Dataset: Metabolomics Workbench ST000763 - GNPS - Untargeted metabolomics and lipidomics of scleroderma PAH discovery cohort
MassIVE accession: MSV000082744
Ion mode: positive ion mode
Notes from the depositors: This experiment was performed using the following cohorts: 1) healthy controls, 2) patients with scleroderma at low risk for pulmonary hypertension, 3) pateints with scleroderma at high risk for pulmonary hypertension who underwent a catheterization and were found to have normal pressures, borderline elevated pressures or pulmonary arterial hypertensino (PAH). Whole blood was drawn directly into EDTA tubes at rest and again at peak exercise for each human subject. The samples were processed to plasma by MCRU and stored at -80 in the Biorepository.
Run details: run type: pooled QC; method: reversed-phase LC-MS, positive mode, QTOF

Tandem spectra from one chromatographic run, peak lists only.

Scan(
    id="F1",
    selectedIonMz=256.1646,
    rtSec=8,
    mz_array=[59.0519,84.0826,105.0339,127.0859,133.0842,154.9776,155.0503,163.0748,196.9210,197.0879,214.1159,214.1539,239.1323,256.1678],
    intensity_array=[103,74,283,275,67,67,80,999,60,97,61,80,964,420]
)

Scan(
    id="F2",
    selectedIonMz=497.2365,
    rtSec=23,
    mz_array=[136.9395,218.9420,234.9165,300.9468,316.9186,332.8932,398.9233,414.8944,436.9992,497.2336],
    intensity_array=[228,178,100,70,279,60,82,22,37,999]
)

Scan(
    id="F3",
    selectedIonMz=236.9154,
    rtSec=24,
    mz_array=[136.9404,138.9385,236.9140],
    intensity_array=[445,999,347]
)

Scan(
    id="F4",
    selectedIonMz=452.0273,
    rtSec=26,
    mz_array=[332.0635,354.0509,370.0246,452.0264],
    intensity_array=[57,390,999,518]
)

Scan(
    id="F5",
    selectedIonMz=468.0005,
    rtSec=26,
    mz_array=[331.1321,370.0239,387.1947,395.1013,433.1538,451.1651,468.0016],
    intensity_array=[49,999,31,78,35,344,274]
)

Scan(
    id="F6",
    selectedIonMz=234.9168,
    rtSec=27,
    mz_array=[136.9402,217.1211,234.9167],
    intensity_array=[999,31,261]
)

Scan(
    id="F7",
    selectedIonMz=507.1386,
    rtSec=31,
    mz_array=[409.1620,425.1359,507.1357],
    intensity_array=[37,999,101]
)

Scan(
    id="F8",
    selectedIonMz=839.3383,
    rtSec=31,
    mz_array=[425.1356,453.1660,839.3374],
    intensity_array=[485,999,119]
)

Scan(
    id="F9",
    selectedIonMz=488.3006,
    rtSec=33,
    mz_array=[74.0983,102.1290,119.0872,415.2144,453.2401,471.3851,488.3000],
    intensity_array=[197,121,22,28,10,7,999]
)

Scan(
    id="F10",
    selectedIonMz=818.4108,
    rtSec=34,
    mz_array=[119.0863,135.0809,281.1389,387.1809,404.2076,415.2115,432.2383,818.4101],
    intensity_array=[116,30,66,305,170,999,468,223]
)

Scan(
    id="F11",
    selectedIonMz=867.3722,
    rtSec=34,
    mz_array=[453.1666,454.8841,867.3693],
    intensity_array=[999,145,139]
)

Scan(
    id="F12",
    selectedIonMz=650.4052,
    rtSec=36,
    mz_array=[119.0862,219.1741,235.1816,236.1345,236.1860,415.2110,432.2386,437.1955,453.1719,454.1718,650.4039],
    intensity_array=[57,538,99,23,70,280,85,49,21,33,999]
)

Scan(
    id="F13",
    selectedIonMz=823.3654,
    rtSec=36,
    mz_array=[409.1624,437.1936,453.1675,823.3649],
    intensity_array=[228,999,32,347]
)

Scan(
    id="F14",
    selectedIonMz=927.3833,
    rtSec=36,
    mz_array=[453.1641,513.1783,867.3597,927.3757],
    intensity_array=[123,999,151,638]
)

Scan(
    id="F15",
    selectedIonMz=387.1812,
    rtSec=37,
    mz_array=[93.0717,105.0706,119.0499,121.0653,147.0656,175.0149,231.0761,267.1230,275.0653,281.1029,331.1297,387.1841],
    intensity_array=[25,651,27,143,32,126,20,64,41,29,346,999]
)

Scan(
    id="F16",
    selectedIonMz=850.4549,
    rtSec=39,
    mz_array=[119.0858,120.0894,415.2108,416.2144,417.2161,418.2185,419.2213,432.2374,433.2412,434.2450,435.2459,436.2489,437.1944,850.4485],
    intensity_array=[147,80,305,673,999,687,262,182,370,466,361,161,50,854]
)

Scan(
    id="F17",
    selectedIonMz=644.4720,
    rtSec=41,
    mz_array=[228.2692,229.2726,230.2489],
    intensity_array=[225,220,999]
)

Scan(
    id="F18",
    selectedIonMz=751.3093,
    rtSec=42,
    mz_array=[337.1039,437.1934,453.1622,751.3123],
    intensity_array=[128,999,108,161]
)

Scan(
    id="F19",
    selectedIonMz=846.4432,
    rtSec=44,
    mz_array=[119.0860,135.0809,281.1388,295.1181,397.2015,415.2103,432.2369,846.4388],
    intensity_array=[111,48,118,36,38,999,335,120]
)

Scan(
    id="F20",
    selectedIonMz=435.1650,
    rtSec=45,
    mz_array=[119.0858,120.0883,121.0931,135.0802,136.0837,137.0858,229.0023,283.1455,284.1461,417.2195,418.2200,435.1600],
    intensity_array=[240,216,69,87,91,35,40,48,51,51,999,467]
)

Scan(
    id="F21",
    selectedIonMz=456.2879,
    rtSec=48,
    mz_array=[59.0621,88.1132,119.0879,133.0858,305.2465,327.2090,375.3337,385.2995,385.3155,403.3216,421.3331,439.2299,439.3370,456.2886],
    intensity_array=[32,553,27,25,32,36,41,23,37,135,183,30,276,999]
)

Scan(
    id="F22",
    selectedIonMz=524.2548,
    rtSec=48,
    mz_array=[331.1315,377.0914,387.1933,395.1028,433.1540,451.1655,507.2297,524.2537],
    intensity_array=[118,52,84,180,92,999,76,167]
)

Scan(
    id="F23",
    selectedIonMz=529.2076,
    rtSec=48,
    mz_array=[119.0854,307.1958,394.1423,409.1740,415.2163,416.2157,467.1969,469.1872,473.1469,501.2115,511.2060,529.2083],
    intensity_array=[15,15,21,95,16,23,17,16,449,25,20,999]
)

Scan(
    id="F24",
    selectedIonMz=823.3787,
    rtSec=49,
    mz_array=[407.1832,408.1857,409.1702,437.1937,438.1981,439.2034,453.1671,454.1718,455.1674,823.3795],
    intensity_array=[40,53,393,999,83,61,120,62,121,722]
)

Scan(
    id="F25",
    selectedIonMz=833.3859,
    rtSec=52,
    mz_array=[256.3003,257.2989,418.2159,419.1834,419.2823,421.2062,421.2219,435.1845,437.1928,453.1677,773.3944,833.3842],
    intensity_array=[66,47,32,999,41,45,38,54,319,68,72,699]
)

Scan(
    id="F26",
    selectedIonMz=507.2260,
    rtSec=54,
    mz_array=[175.0150,256.3026,331.1137,331.1351,339.2434,339.2515,377.0789,377.1010,387.1928,395.0991,433.1525,451.1634,489.3616],
    intensity_array=[32,88,40,85,78,34,55,79,196,330,118,999,36]
)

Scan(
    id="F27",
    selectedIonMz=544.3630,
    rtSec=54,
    mz_array=[88.1132,184.0768,185.0779,186.0749,256.2997,457.2556,459.1696,474.1439,491.1492,491.3666,509.3906,526.8924,527.1724,527.1884],
    intensity_array=[295,157,66,43,999,56,48,40,49,41,38,82,51,38]
)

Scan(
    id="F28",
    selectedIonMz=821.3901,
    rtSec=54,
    mz_array=[407.1833,437.1936,453.1628,821.3844],
    intensity_array=[999,774,72,469]
)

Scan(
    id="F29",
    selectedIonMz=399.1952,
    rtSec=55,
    mz_array=[83.0510,119.0855,175.0162,175.0581,199.0736,227.0470,235.1469,256.9629,283.1140,287.0696,299.1616,338.9680,343.1311,399.1970],
    intensity_array=[49,330,48,39,46,103,89,42,39,224,97,77,999,987]
)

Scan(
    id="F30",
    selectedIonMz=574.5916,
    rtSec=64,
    mz_array=[256.3004,257.3031,258.3063,574.5895],
    intensity_array=[999,124,37,460]
)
